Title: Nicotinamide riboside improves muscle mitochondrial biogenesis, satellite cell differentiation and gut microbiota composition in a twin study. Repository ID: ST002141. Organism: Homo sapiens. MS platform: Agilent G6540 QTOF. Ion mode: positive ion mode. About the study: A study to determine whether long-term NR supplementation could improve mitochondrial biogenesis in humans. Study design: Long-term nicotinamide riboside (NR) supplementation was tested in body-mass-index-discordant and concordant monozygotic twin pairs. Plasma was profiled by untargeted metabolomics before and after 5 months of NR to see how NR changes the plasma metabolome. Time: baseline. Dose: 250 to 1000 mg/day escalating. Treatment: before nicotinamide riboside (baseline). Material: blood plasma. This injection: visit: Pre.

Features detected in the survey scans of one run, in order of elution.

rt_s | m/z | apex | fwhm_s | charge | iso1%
695 | 703.538 | 4.5e2 | 11 | - | -
695 | 394.315 | 3.9e2 | 12 | - | -
696 | 394.165 | 1.0e3 | 19 | - | -
696 | 272.259 | 5.9e2 | 9 | - | -
696 | 92.933 | 5.4e2 | 4 | - | -
696 | 142.122 | 5.3e2 | 26 | - | -
696 | 312.163 | 4.9e2 | 7 | - | -
697 | 344.230 | 6.5e2 | 4 | - | -
697 | 225.157 | 5.1e2 | 4 | - | -
697 | 350.291 | 4.7e2 | 11 | - | -
697 | 349.294 | 3.9e2 | 20 | - | -
697 | 272.226 | 3.9e2 | 3 | - | -
697 | 319.287 | 6.3e2 | 9 | - | -
697 | 226.122 | 5.3e2 | 7 | - | -
697 | 364.308 | 5.0e2 | 5 | - | -
697 | 153.138 | 4.9e2 | 9 | - | -
697 | 209.160 | 4.9e2 | 7 | - | -
698 | 216.196 | 6.5e2 | 12 | - | -
698 | 145.076 | 6.2e2 | 12 | - | -
698 | 367.374 | 4.7e2 | 10 | - | -
698 | 126.110 | 4.1e2 | 7 | - | -
698 | 193.142 | 1.1e3 | 5 | - | -
698 | 337.325 | 8.0e2 | 16 | - | -
698 | 152.117 | 6.1e2 | 26 | - | -
698 | 563.467 | 4.0e2 | 22 | - | -
698 | 356.076 | 3.7e2 | 6 | - | -
699 | 139.050 | 1.1e3 | 12 | - | -
699 | 309.298 | 7.9e2 | 10 | - | -
699 | 392.286 | 6.0e2 | 12 | - | -
699 | 256.226 | 5.2e2 | 5 | - | -
699 | 306.280 | 4.8e2 | 13 | - | -
699 | 498.408 | 4.6e2 | 4 | - | -
699 | 125.070 | 4.4e2 | 9 | - | -
699 | 280.238 | 4.1e2 | 8 | - | -
699 | 708.509 | 3.8e2 | 27 | - | -
700 | 746.560 | 4.7e2 | 24 | - | -
700 | 711.209 | 4.3e2 | 32 | - | -
700 | 216.160 | 3.9e2 | 14 | - | -
700 | 235.169 | 3.7e2 | 7 | - | -
700 | 325.200 | 9.3e2 | 21 | - | -
700 | 242.222 | 8.1e2 | 17 | - | -
700 | 392.340 | 4.6e2 | 9 | - | -
701 | 358.094 | 1.3e3 | 17 | - | -
701 | 62.929 | 7.0e2 | 10 | - | -
701 | 410.346 | 6.2e2 | 7 | - | -
701 | 659.512 | 5.0e2 | 20 | - | -
701 | 393.322 | 3.8e2 | 5 | - | -
701 | 126.108 | 4.0e2 | 2 | - | -
701 | 240.174 | 3.8e2 | 3 | - | -
702 | 146.059 | 5.2e2 | 5 | - | -
702 | 156.138 | 4.5e2 | 14 | - | -
702 | 204.140 | 3.7e2 | 7 | - | -
703 | 318.025 | 5.2e2 | 9 | - | -
703 | 213.117 | 4.9e2 | 4 | - | -
703 | 297.241 | 3.9e2 | 12 | - | -
703 | 211.087 | 3.8e2 | 4 | - | -
703 | 283.175 | 7.8e2 | 9 | - | -
703 | 193.144 | 7.6e2 | 21 | - | -
703 | 352.324 | 6.2e2 | 10 | - | -
703 | 498.423 | 4.1e2 | 2 | - | -
703 | 182.136 | 3.9e2 | 9 | - | -
703 | 453.343 | 3.7e2 | 9 | - | -
704 | 157.133 | 6.8e2 | 14 | - | -
704 | 924.015 | 5.8e2 | 8 | - | -
704 | 240.198 | 4.2e2 | 7 | - | -
704 | 155.117 | 5.7e2 | 11 | - | -
704 | 452.355 | 4.2e2 | 7 | - | -
704 | 208.135 | 3.7e2 | 15 | - | -
705 | 396.358 | 5.0e2 | 4 | - | -
705 | 133.078 | 4.8e2 | 8 | - | -
705 | 341.359 | 4.7e2 | 7 | - | -
705 | 268.228 | 3.9e2 | 20 | - | -
706 | 381.341 | 1.0e3 | 48 | - | -
706 | 365.349 | 6.0e2 | 4 | - | -
706 | 383.402 | 5.8e2 | 4 | - | -
706 | 228.231 | 5.0e2 | 7 | - | -
706 | 305.269 | 4.8e2 | 12 | - | -
706 | 288.253 | 4.6e2 | 6 | - | -
706 | 542.425 | 4.0e2 | 7 | - | -
706 | 206.190 | 6.8e2 | 18 | - | -
706 | 422.382 | 4.2e2 | 5 | - | -
707 | 167.155 | 4.4e2 | 4 | - | -
707 | 215.180 | 4.2e2 | 5 | - | -
707 | 510.400 | 4.2e2 | 8 | - | -
707 | 200.201 | 4.0e2 | 10 | - | -
708 | 135.055 | 5.6e2 | 5 | - | -
708 | 311.183 | 4.8e2 | 5 | - | -
708 | 356.080 | 4.7e2 | 11 | - | -
708 | 372.274 | 8.2e2 | 38 | - | -
708 | 347.315 | 6.9e2 | 9 | - | -
708 | 185.128 | 5.9e2 | 5 | - | -
708 | 183.104 | 4.5e2 | 13 | - | -
708 | 199.180 | 4.4e2 | 26 | - | -
708 | 211.171 | 4.1e2 | 5 | - | -
708 | 128.107 | 4.1e2 | 6 | - | -
709 | 372.350 | 4.8e2 | 9 | - | -
709 | 185.164 | 4.5e2 | 7 | - | -
709 | 174.127 | 4.4e2 | 6 | - | -
709 | 252.123 | 4.2e2 | 9 | - | -
709 | 126.110 | 3.7e2 | 5 | - | -
709 | 227.172 | 1.9e3 | 39 | - | -
709 | 245.194 | 1.1e3 | 5 | - | -
709 | 454.375 | 6.5e2 | 12 | - | -
709 | 508.546 | 5.2e2 | 22 | - | -
709 | 319.285 | 5.1e2 | 14 | - | -
709 | 208.171 | 4.7e2 | 9 | - | -
709 | 355.340 | 4.4e2 | 4 | - | -
709 | 629.502 | 4.3e2 | 29 | - | -
709 | 133.101 | 4.1e2 | 5 | - | -
710 | 300.200 | 6.5e2 | 8 | - | -
710 | 197.128 | 4.3e2 | 10 | - | -
710 | 786.205 | 4.0e2 | 7 | - | -
710 | 711.213 | 3.9e2 | 8 | - | -
711 | 137.071 | 7.4e2 | 5 | - | -
711 | 125.071 | 5.1e2 | 13 | - | -
711 | 169.129 | 4.3e2 | 9 | - | -
711 | 392.293 | 5.4e2 | 5 | - | -
711 | 294.205 | 4.5e2 | 5 | - | -
711 | 127.085 | 4.0e2 | 6 | - | -
712 | 213.139 | 7.4e2 | 6 | - | -
712 | 112.040 | 6.6e2 | 16 | - | -
712 | 440.358 | 5.5e2 | 8 | - | -
712 | 453.350 | 4.5e2 | 9 | - | -
712 | 149.070 | 4.4e2 | 6 | - | -
712 | 209.162 | 9.3e2 | 16 | - | -
712 | 114.066 | 6.1e2 | 12 | - | -
712 | 396.360 | 4.2e2 | 6 | - | -
712 | 171.102 | 4.0e2 | 15 | - | -
713 | 367.375 | 4.5e2 | 3 | - | -
713 | 86.095 | 3.7e2 | 4 | - | -
714 | 585.482 | 5.7e2 | 8 | - | -
714 | 645.496 | 5.5e2 | 15 | - | -
714 | 167.118 | 4.4e2 | 7 | - | -
714 | 616.482 | 4.3e2 | 6 | - | -
714 | 572.455 | 4.1e2 | 5 | - | -
714 | 150.076 | 5.3e2 | 7 | - | -
714 | 228.228 | 4.7e2 | 5 | - | -
714 | 369.342 | 4.5e2 | 5 | - | -
714 | 421.353 | 4.3e2 | 12 | - | -
714 | 185.165 | 3.9e2 | 9 | - | -
714 | 732.542 | 3.9e2 | 6 | - | -
714 | 149.023 | 3.7e2 | 18 | - | -
714 | 112.087 | 3.7e2 | 4 | - | -
715 | 334.309 | 8.5e2 | 22 | - | -
715 | 557.443 | 7.7e2 | 5 | - | -
715 | 372.346 | 7.2e2 | 19 | - | -
715 | 169.086 | 6.9e2 | 9 | - | -
715 | 454.373 | 6.1e2 | 9 | - | -
715 | 172.097 | 5.3e2 | 16 | - | -
715 | 466.375 | 4.3e2 | 13 | - | -
715 | 256.226 | 4.3e2 | 11 | - | -
715 | 182.137 | 4.2e2 | 9 | - | -
715 | 234.097 | 8.4e2 | 7 | - | -
715 | 672.524 | 7.4e2 | 28 | - | -
715 | 128.107 | 4.8e2 | 10 | - | -
715 | 288.251 | 4.7e2 | 5 | - | -
715 | 152.100 | 4.5e2 | 6 | - | -
715 | 197.155 | 4.4e2 | 5 | - | -
715 | 235.135 | 4.3e2 | 6 | - | -
716 | 243.205 | 6.5e2 | 11 | - | -
716 | 440.381 | 5.7e2 | 5 | - | -
716 | 152.117 | 5.5e2 | 13 | - | -
716 | 166.122 | 4.7e2 | 8 | - | -
716 | 298.047 | 4.7e2 | 34 | - | -
716 | 156.140 | 4.5e2 | 5 | - | -
716 | 340.283 | 3.8e2 | 13 | - | -
716 | 74.096 | 3.8e2 | 14 | - | -
717 | 628.499 | 9.1e2 | 58 | - | -
717 | 145.076 | 6.3e2 | 13 | - | -
717 | 251.185 | 5.7e2 | 10 | - | -
717 | 242.176 | 4.2e2 | 9 | - | -
717 | 213.144 | 8.4e2 | 8 | - | -
717 | 462.321 | 7.8e2 | 15 | - | -
717 | 300.206 | 6.6e2 | 6 | - | -
717 | 498.401 | 6.4e2 | 20 | - | -
717 | 209.200 | 4.8e2 | 7 | - | -
717 | 347.313 | 4.7e2 | 6 | - | -
717 | 340.262 | 4.7e2 | 3 | - | -
717 | 419.313 | 4.1e2 | 9 | - | -
718 | 484.408 | 6.0e2 | 7 | - | -
718 | 369.349 | 5.8e2 | 4 | - | -
718 | 296.257 | 4.0e2 | 6 | - | -
719 | 181.169 | 7.4e2 | 10 | - | -
719 | 408.331 | 5.6e2 | 21 | - | -
719 | 89.069 | 5.0e2 | 6 | - | -
719 | 258.207 | 4.7e2 | 9 | - | -
719 | 283.281 | 4.4e2 | 8 | - | -
719 | 679.505 | 4.3e2 | 6 | - | -
719 | 240.197 | 6.2e2 | 7 | - | -
719 | 226.122 | 5.2e2 | 6 | - | -
719 | 272.257 | 4.5e2 | 23 | - | -
719 | 279.279 | 4.3e2 | 5 | - | -
719 | 133.102 | 4.0e2 | 11 | - | -
720 | 469.392 | 1.0e3 | 30 | - | -
720 | 208.170 | 6.4e2 | 7 | - | -
720 | 121.087 | 6.1e2 | 4 | - | -
720 | 452.355 | 3.9e2 | 4 | - | -
720 | 352.323 | 9.0e2 | 7 | - | -
720 | 170.127 | 4.4e2 | 19 | - | -
720 | 131.080 | 4.3e2 | 9 | - | -
